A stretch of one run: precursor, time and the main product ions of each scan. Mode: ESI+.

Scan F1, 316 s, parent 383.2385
148.078 (13), 266.206 (14), 285.091 (17), 293.183 (12), 295.180 (14), 297.142 (14), 310.217 (12), 313.179 (13), 314.209 (13), 343.129 (14), 380.323 (15), 380.964 (13), 381.258 (29), 383.241 (100)

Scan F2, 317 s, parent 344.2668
107.080 (21), 109.100 (20), 121.101 (24), 191.178 (28), 193.079 (20), 209.191 (31), 227.200 (20), 251.197 (20), 277.165 (26), 302.062 (22), 308.257 (22), 327.272 (35), 342.241 (20), 344.266 (100)

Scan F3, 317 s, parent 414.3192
119.085 (38), 148.075 (30), 221.187 (26), 229.151 (33), 278.220 (27), 279.137 (41), 288.911 (25), 309.096 (25), 345.267 (41), 392.242 (30), 393.216 (23), 397.311 (31), 405.778 (29), 414.319 (100)

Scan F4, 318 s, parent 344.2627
104.072 (21), 130.050 (25), 191.179 (37), 192.980 (17), 200.100 (17), 209.187 (25), 227.207 (45), 241.225 (16), 243.192 (16), 303.253 (19), 326.243 (17), 342.226 (21), 342.290 (21), 344.266 (100)

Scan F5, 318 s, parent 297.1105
221.108 (25), 227.948 (27), 239.162 (25), 255.228 (26), 257.238 (21), 266.017 (31), 268.262 (100), 279.230 (35), 280.262 (84), 281.216 (23), 281.269 (51), 282.270 (27), 295.188 (33), 295.238 (33)

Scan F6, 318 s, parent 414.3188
115.073 (15), 119.086 (17), 135.077 (14), 140.960 (14), 180.204 (21), 213.069 (22), 226.948 (18), 246.918 (16), 283.953 (15), 351.314 (17), 352.277 (15), 371.179 (16), 379.047 (18), 414.322 (100)

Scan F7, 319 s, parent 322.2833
95.057 (14), 112.088 (11), 167.105 (9), 189.158 (7), 208.943 (7), 214.215 (7), 240.200 (7), 277.218 (7), 282.071 (9), 283.148 (7), 320.252 (6), 320.324 (6), 320.384 (11), 322.283 (100)

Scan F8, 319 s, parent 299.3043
85.920 (12), 132.891 (9), 133.095 (10), 142.937 (10), 170.191 (9), 223.112 (9), 239.154 (11), 240.228 (10), 250.938 (9), 258.264 (11), 268.264 (31), 297.237 (16), 297.289 (9), 299.306 (100)

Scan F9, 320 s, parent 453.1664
110.973 (6), 139.080 (7), 166.936 (6), 173.872 (7), 206.089 (11), 216.148 (7), 225.111 (9), 268.245 (6), 323.266 (8), 398.471 (9), 407.199 (8), 443.124 (8), 451.224 (9), 453.167 (100)

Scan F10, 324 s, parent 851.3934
232.917 (6), 247.936 (7), 334.891 (6), 393.298 (8), 399.233 (7), 415.217 (6), 429.335 (6), 437.194 (100), 438.198 (47), 439.198 (15), 535.211 (6), 563.166 (6), 736.488 (7), 806.942 (8)

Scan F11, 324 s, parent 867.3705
181.019 (10), 239.787 (12), 349.186 (11), 399.233 (12), 437.177 (10), 452.317 (10), 453.168 (100), 453.410 (11), 454.172 (41), 454.224 (12), 455.169 (11), 631.102 (11), 799.772 (11), 819.058 (11)

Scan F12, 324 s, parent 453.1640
121.072 (10), 171.093 (10), 202.971 (7), 251.165 (8), 271.131 (10), 281.185 (8), 340.288 (9), 341.236 (8), 391.272 (7), 414.297 (8), 420.160 (7), 449.920 (11), 451.261 (7), 453.166 (100)

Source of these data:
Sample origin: Homo sapiens
Instrument: maXis
Preparation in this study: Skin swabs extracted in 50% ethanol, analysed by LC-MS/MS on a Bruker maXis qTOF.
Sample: material: facial skin swab; time: day 7
Data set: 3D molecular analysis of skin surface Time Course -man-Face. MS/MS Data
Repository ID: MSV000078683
